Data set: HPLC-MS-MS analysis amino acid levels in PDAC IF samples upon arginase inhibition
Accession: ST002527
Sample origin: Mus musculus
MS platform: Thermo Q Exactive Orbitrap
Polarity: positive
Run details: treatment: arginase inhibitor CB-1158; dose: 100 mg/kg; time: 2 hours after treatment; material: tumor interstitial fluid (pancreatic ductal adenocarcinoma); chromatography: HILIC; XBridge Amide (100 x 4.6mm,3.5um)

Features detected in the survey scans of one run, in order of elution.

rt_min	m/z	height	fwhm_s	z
5.51	300.9459	4.2e4	49	-
5.54	161.0183	5.4e4	14	-
5.56	288.2894	2.3e5	10	1
5.56	118.0660	2.0e5	20	-
5.56	304.1283	3.6e4	9	-
5.58	302.2434	5.0e5	12	1
5.58	226.1799	4.6e5	13	1
5.58	357.2855	3.7e5	10	1
5.58	282.1463	2.4e5	12	1
5.58	266.1725	2.0e5	12	1
5.58	234.9169	1.4e5	50	-
5.58	111.0552	1.1e5	26	-
5.58	392.2785	9.0e4	13	-
5.58	325.1069	7.4e4	12	-
5.58	153.0900	7.4e4	17	-
5.58	117.1134	7.3e4	16	-
5.58	473.2640	6.1e4	19	-
5.58	245.1147	5.6e4	48	-
5.58	365.2768	5.0e4	7	-
5.58	245.1860	3.7e4	13	-
5.58	320.1022	3.7e4	7	-
5.58	457.3136	3.6e4	7	-
5.58	141.1021	3.2e4	23	-
5.61	401.3479	6.1e5	10	1
5.61	298.0965	5.7e5	12	1
5.61	381.2507	1.8e5	9	1
5.61	303.2387	1.2e5	9	-
5.61	212.9713	5.7e4	15	-
5.61	202.9619	3.7e4	9	-
5.61	196.9973	3.6e4	10	-
5.63	490.3286	4.7e4	9	-
5.63	472.3986	3.5e4	6	-
5.66	464.3363	6.8e5	10	1
5.66	331.2045	1.9e5	12	1
5.66	389.2574	7.3e4	10	1
5.66	335.2114	6.2e4	15	-
5.66	111.0665	3.4e4	29	-
5.68	368.2789	8.5e5	12	1
5.70	100.0392	3.7e4	43	-
5.73	464.3129	7.4e5	12	1
5.73	184.0730	1.8e5	17	-
5.73	302.1754	7.2e4	13	2
5.73	221.1696	5.2e4	16	2
5.73	284.1254	4.1e4	14	-
5.73	466.3505	3.8e4	9	-
5.73	157.1698	3.5e4	19	-
5.73	245.0994	3.4e4	25	-
5.75	130.1589	4.6e5	14	-
5.75	271.2741	3.2e5	10	1
5.75	304.2225	1.4e5	14	1
5.75	131.0814	1.2e5	20	-
5.75	356.2789	7.1e4	12	-
5.75	423.2137	6.6e4	17	-
5.75	452.3129	6.5e4	12	-
5.75	462.3209	6.0e4	10	-
5.75	230.1387	5.1e4	16	-
5.75	359.3151	3.6e4	27	-
5.75	468.3685	3.6e4	16	-
5.78	462.2973	2.3e5	9	1
5.78	366.2631	9.5e4	13	-
5.78	228.1592	7.2e4	14	-
5.78	104.1068	4.8e4	17	-
5.78	416.2673	4.7e4	9	-
5.80	444.3676	1.8e5	10	1
5.80	476.2540	9.3e4	9	-
5.80	66.0339	6.7e4	142	-
5.80	348.2737	6.4e4	17	-
5.80	470.7568	5.4e4	10	-
5.80	144.1745	5.2e4	9	-
5.80	124.9997	4.8e4	17	-
5.80	317.2105	4.4e4	27	-
5.80	460.2786	3.6e4	13	-
5.80	170.1174	3.4e4	23	-
5.80	120.1033	3.2e4	23	-
5.80	261.0734	3.2e4	17	-
5.82	440.3363	5.5e5	10	1
5.82	302.2144	3.7e5	8	1
5.82	442.3526	2.0e5	10	1
5.82	460.2936	1.8e5	11	2
5.82	302.3046	7.4e4	11	-
5.82	225.1888	4.6e4	144	-
5.82	324.1673	4.4e4	7	-
5.82	163.1228	3.5e4	11	-
5.85	496.3690	7.8e5	7	1
5.85	387.2137	7.6e5	6	-
5.85	496.3008	5.9e5	8	1
5.85	342.2633	4.7e5	10	1
5.85	124.0834	2.6e5	10	-
5.85	288.1597	1.6e5	8	2
5.85	496.3982	1.5e5	10	-
5.85	279.6466	1.1e5	11	2
5.85	496.4087	9.9e4	6	-
5.85	492.7714	8.9e4	10	2
5.85	495.9353	8.8e4	7	-
5.85	124.3341	5.9e4	8	-
5.85	174.1317	5.6e4	7	-
5.85	134.0712	3.7e4	69	-
5.87	339.2403	7.6e5	7	-
5.87	240.2319	4.3e5	9	1
5.87	323.2664	3.3e5	9	1
5.87	468.3439	2.3e5	7	1
5.87	250.0933	2.2e5	14	-
5.87	438.3205	1.5e5	10	-
5.87	412.2899	8.9e4	9	-
5.87	272.1968	7.0e4	7	-
5.87	286.2121	5.9e4	13	-
5.87	341.2385	5.8e4	6	-
5.87	82.0417	4.7e4	106	-
5.87	297.1650	4.6e4	7	-
5.87	405.2094	3.7e4	57	-
5.87	310.1521	3.4e4	8	-
5.90	416.3365	3.5e5	7	1
5.90	388.2687	2.0e5	16	1
5.90	335.2213	1.4e5	23	1
5.90	477.2451	1.2e5	9	-
5.90	456.3162	9.8e4	9	-
5.90	315.2639	8.1e4	6	-
5.90	433.2192	7.0e4	10	-
5.90	317.1894	5.8e4	7	-
5.90	60.0810	4.5e4	13	-
5.90	137.9434	4.5e4	40	-
5.90	298.1851	4.3e4	14	-
5.90	98.0712	3.6e4	63	-
5.90	77.0709	3.4e4	10	-
5.92	340.2476	3.4e5	9	1
5.92	328.2477	3.0e5	9	1
5.92	182.1902	2.7e5	7	-
5.92	440.3133	2.7e5	7	-
5.92	414.3211	2.0e5	10	-
5.92	476.2759	1.8e5	9	-
5.92	492.2486	1.6e5	6	-
5.92	434.1803	1.6e5	9	1
5.92	183.1127	8.9e4	13	-
5.92	455.1097	7.6e4	7	-
5.92	372.2737	6.9e4	13	-
5.92	337.2371	6.2e4	9	-
5.92	389.1930	3.6e4	9	-
5.92	118.8299	3.5e4	7	-
5.94	453.1670	2.2e5	9	-
5.94	412.3052	1.9e5	7	-
5.94	146.0187	1.6e5	52	-
5.94	382.2583	1.3e5	7	-
5.94	452.2764	8.3e4	9	-
5.94	370.2695	7.7e4	7	-
5.94	390.3207	5.6e4	13	-
5.94	161.9926	4.8e4	57	-
5.94	319.1150	4.5e4	16	-
5.94	250.9564	4.4e4	7	-
5.94	417.1540	4.1e4	7	-
5.94	285.2899	3.2e4	19	-
5.97	473.2641	5.9e5	9	1
5.97	303.1201	3.9e5	7	-
5.97	282.1909	2.2e5	9	-
5.97	338.2319	1.8e5	7	-
5.97	415.2104	1.7e5	10	-
5.97	388.3052	1.6e5	7	-
5.97	432.2374	1.4e5	14	1
5.97	231.1701	1.4e5	9	-
5.97	276.1990	9.7e4	6	-
5.97	429.2955	9.7e4	9	-
5.97	259.1474	7.9e4	6	-
5.97	453.2090	7.3e4	13	-
5.97	127.0501	7.2e4	14	-
5.97	269.1261	6.8e4	9	-
5.97	233.0783	6.5e4	16	-
5.97	459.3510	6.4e4	6	-
5.97	410.2895	6.3e4	11	-
5.97	253.1520	5.7e4	10	-
5.97	288.1777	5.6e4	10	-
5.97	400.2906	5.5e4	6	-
5.97	181.0192	5.1e4	13	-
5.97	266.9302	4.3e4	7	-
5.97	399.2847	3.6e4	7	-
5.97	345.1442	3.4e4	9	-
5.97	216.0274	3.1e4	13	-
5.99	289.2231	7.6e5	7	1
5.99	274.1833	5.0e5	7	1
5.99	259.1763	3.3e5	7	1
5.99	386.2894	2.3e5	7	1
5.99	409.1966	2.1e5	9	-
5.99	170.1287	1.9e5	12	-
5.99	266.1961	1.6e5	12	-
5.99	398.3119	1.4e5	7	-
5.99	214.1411	1.1e5	9	-
5.99	277.1045	1.1e5	10	-
5.99	321.1304	9.8e4	10	-
5.99	288.2278	9.5e4	7	-
5.99	365.1566	9.3e4	12	-
5.99	168.1130	7.8e4	9	-
5.99	154.0861	7.7e4	12	-
5.99	261.1306	6.6e4	9	-
5.99	302.2433	6.1e4	7	-
5.99	165.1134	5.9e4	24	-
5.99	301.1866	5.3e4	9	-
5.99	344.2273	4.8e4	20	-
5.99	394.2887	4.6e4	30	-
5.99	388.2537	4.4e4	17	-
5.99	212.1644	4.3e4	12	-
5.99	230.1151	4.1e4	10	-
5.99	443.3213	4.1e4	7	-
5.99	432.2795	4.1e4	7	-
5.99	276.2166	3.8e4	12	-
5.99	156.9838	3.7e4	17	-
5.99	260.2220	3.4e4	12	-
5.99	497.2350	3.3e4	9	-
6.01	285.2282	8.0e5	7	1
6.01	246.2062	5.0e5	12	1
6.01	172.9723	3.9e5	10	-
6.01	425.1697	3.4e5	7	-
6.01	117.1134	3.4e5	19	-
6.01	153.0900	2.8e5	14	-
6.01	384.2738	2.7e5	9	1
6.01	445.2325	2.7e5	7	1
6.01	445.2667	2.2e5	7	-
6.01	434.3119	2.1e5	9	1
6.01	286.2485	1.2e5	9	-
6.01	478.3993	1.0e5	7	-
6.01	155.0870	9.0e4	19	-
6.01	265.1312	8.5e4	9	-
6.01	362.2411	8.4e4	7	-
6.01	249.1569	7.8e4	7	-
6.01	217.1044	4.5e4	13	-
6.01	266.1515	4.5e4	16	-
6.04	197.0395	4.7e5	12	-
6.04	188.9461	3.6e5	12	-
6.04	262.2011	2.2e5	20	-
6.04	312.2164	2.0e5	9	-
6.04	202.9691	1.8e5	19	-
6.04	273.2534	1.1e5	6	-
6.04	239.0789	1.1e5	9	-
6.04	174.1851	1.0e5	6	-
6.04	156.9983	1.0e5	10	-
6.04	232.9933	9.9e4	12	-
6.04	217.0194	8.9e4	10	-
6.04	186.9952	7.5e4	26	-
6.04	154.0497	7.3e4	10	-
6.04	480.2774	6.6e4	10	-
6.04	113.0345	5.7e4	10	-
6.04	147.0762	5.3e4	12	-
6.04	302.2324	5.2e4	6	-
6.04	376.9320	5.0e4	19	-
6.04	160.8411	4.4e4	10	-
6.04	192.2309	4.0e4	45	-
6.04	177.0657	3.9e4	9	-
6.04	124.8972	3.4e4	6	-
6.06	158.8431	3.7e5	10	-
6.06	218.9430	3.0e5	49	-
6.06	156.8451	3.0e5	13	-
6.06	278.9553	2.9e5	17	-
6.06	358.2581	2.5e5	10	1
6.06	294.9290	2.1e5	19	-
6.06	142.8691	1.7e5	12	-
6.06	140.8711	1.4e5	12	-
6.06	360.2738	1.3e5	9	-
6.06	262.9817	1.0e5	24	-
6.06	486.3268	7.5e4	7	-
6.06	198.0104	7.0e4	27	-
6.06	318.2271	6.4e4	9	-
6.06	409.1827	6.3e4	40	-
6.06	241.9597	5.7e4	9	-
6.06	360.9578	5.3e4	14	-
6.06	241.0929	4.8e4	9	-
6.06	206.0272	4.5e4	14	-
6.06	190.9443	4.1e4	10	-
6.06	230.2111	3.9e4	11	-
6.06	403.2294	3.4e4	6	-
6.06	161.0919	3.3e4	9	-
6.06	146.1174	3.1e4	50	-
6.09	214.1588	2.3e5	7	-
6.09	463.2299	1.3e5	7	-
6.09	353.1332	1.2e5	9	-
6.09	155.1542	8.5e4	7	-
6.09	442.3008	7.2e4	9	-
6.09	243.9579	5.9e4	10	-
6.09	447.2562	5.7e4	6	-
6.09	220.9412	4.9e4	57	-
6.09	498.2838	4.3e4	9	-
6.11	168.0654	7.2e5	11	1
6.11	369.1072	2.9e5	9	1
6.11	241.2034	1.2e5	7	-
6.11	367.1050	9.6e4	7	-
6.11	325.0809	8.2e4	7	-
6.11	336.2159	7.7e4	7	-
6.11	181.0208	6.0e4	23	-
6.11	419.2039	5.9e4	13	-
6.11	481.1946	4.7e4	6	-
6.14	287.1252	4.8e5	9	1
6.14	299.1386	4.3e5	14	1
6.14	329.1489	2.1e5	11	1
6.14	150.0549	1.6e5	14	-
6.14	200.1644	1.1e5	10	-
6.14	487.2347	9.7e4	11	-
6.14	387.2020	9.4e4	11	-
6.14	486.8152	8.6e4	10	-
6.14	300.2164	8.1e4	8	-
6.14	479.2477	7.8e4	8	-
6.14	261.0733	4.6e4	11	-
6.14	402.2148	4.1e4	7	-
6.14	158.9960	3.8e4	17	-
6.14	309.1068	3.8e4	6	-
6.14	254.9609	3.4e4	14	-
6.16	490.2708	5.2e5	8	2
6.16	457.7939	3.4e5	10	2
6.16	116.7936	2.9e5	6	-
6.16	240.0653	2.5e5	24	-
6.16	389.2041	2.3e5	6	-
6.16	468.2568	1.8e5	11	2
6.16	483.2619	7.5e4	10	-
6.16	308.1852	7.2e4	6	-
6.16	240.0275	6.9e4	13	-
6.16	245.0994	6.6e4	10	-
6.16	181.0366	6.2e4	26	-
6.16	460.2731	5.6e4	6	-
6.16	498.2231	5.1e4	17	-
6.16	216.1593	3.9e4	10	-
6.16	241.0253	3.6e4	11	-
6.16	245.0423	3.6e4	19	-
6.16	331.1644	3.5e4	13	-
6.16	256.1179	3.5e4	6	-
6.16	207.0781	3.2e4	7	-
6.18	243.0980	1.9e5	10	-
6.18	124.9997	1.5e5	7	-
6.18	101.0954	1.4e5	6	-
6.18	467.5483	1.3e5	7	-
6.18	494.8108	1.1e5	8	2
6.18	323.0654	8.1e4	8	-
6.18	89.0590	7.1e4	6	-
6.18	121.0503	6.6e4	8	-
6.18	411.1179	6.4e4	7	-
6.18	117.0444	5.7e4	7	-
6.18	491.1471	5.3e4	7	-
6.18	480.2120	4.9e4	6	-
6.18	98.9841	4.4e4	7	-
6.18	176.0916	4.1e4	129	-
6.18	145.1211	3.5e4	6	-
6.21	388.2688	8.4e5	8	1
6.21	409.1981	6.6e5	8	1
6.21	332.2426	3.9e5	7	-
6.21	335.2213	2.6e5	8	1
6.21	472.7981	1.5e5	8	2
6.21	167.0483	1.2e5	24	-
6.21	429.2945	1.2e5	7	-
6.21	317.2104	1.1e5	8	-
6.21	101.0936	1.0e5	7	-
6.21	482.2844	8.1e4	10	2
6.21	89.0575	7.0e4	7	-
6.21	450.7864	5.9e4	7	-
6.21	306.2385	5.1e4	6	-
6.21	487.7365	4.3e4	8	-
6.21	208.0747	4.0e4	27	-
6.21	217.0494	3.9e4	8	-
6.23	60.0446	7.2e5	49	1
6.23	150.0582	3.1e5	8	-
6.23	206.0772	2.6e5	24	-
6.23	183.0613	2.0e5	23	-
6.23	218.0333	2.0e5	13	-
6.23	393.2246	1.6e5	10	1
6.23	423.1535	1.5e5	7	-
6.23	226.0476	6.9e4	23	-
6.23	440.1814	6.0e4	7	-
6.23	323.0393	5.1e4	23	-
6.23	483.7655	4.9e4	7	-
6.23	263.0314	4.9e4	11	-
6.23	259.0600	3.8e4	17	-
6.23	197.9604	3.7e4	19	-
6.25	315.1335	4.8e5	9	1
6.25	333.1439	2.5e5	13	1
6.25	339.0169	1.5e5	19	-
6.25	316.2338	1.4e5	7	-
6.25	140.1078	1.2e5	58	-
6.25	410.3375	1.2e5	7	-
6.25	208.1112	9.1e4	7	-
6.25	429.3176	8.5e4	7	-
6.25	224.0876	7.0e4	17	-
6.25	111.0443	6.9e4	13	-
6.25	458.7829	6.6e4	9	-
6.25	200.0418	6.4e4	24	-
6.25	354.9410	5.2e4	20	-
6.25	247.1076	5.2e4	7	-
6.25	480.7943	4.6e4	6	-
6.25	274.2011	4.3e4	9	-
6.25	340.9703	4.2e4	7	-
6.25	238.9817	4.1e4	24	-
6.25	183.0323	4.1e4	19	-
6.25	359.3147	3.8e4	47	-
6.25	166.0544	3.6e4	14	-
6.25	124.0239	3.6e4	23	-
6.25	223.0521	3.5e4	8	-
6.25	204.0156	3.4e4	13	-
6.25	139.0501	3.4e4	29	-
6.28	128.0705	6.8e5	11	1
6.28	145.0970	5.2e5	10	1
6.28	188.0139	1.2e5	14	1
6.28	180.1592	6.3e4	25	-
6.28	371.0999	5.7e4	10	-
6.28	296.9272	4.4e4	24	-
6.28	172.1330	4.0e4	105	-
6.28	140.0816	3.8e4	16	-
6.28	137.9435	3.7e4	7	-
6.28	288.0841	3.6e4	7	-
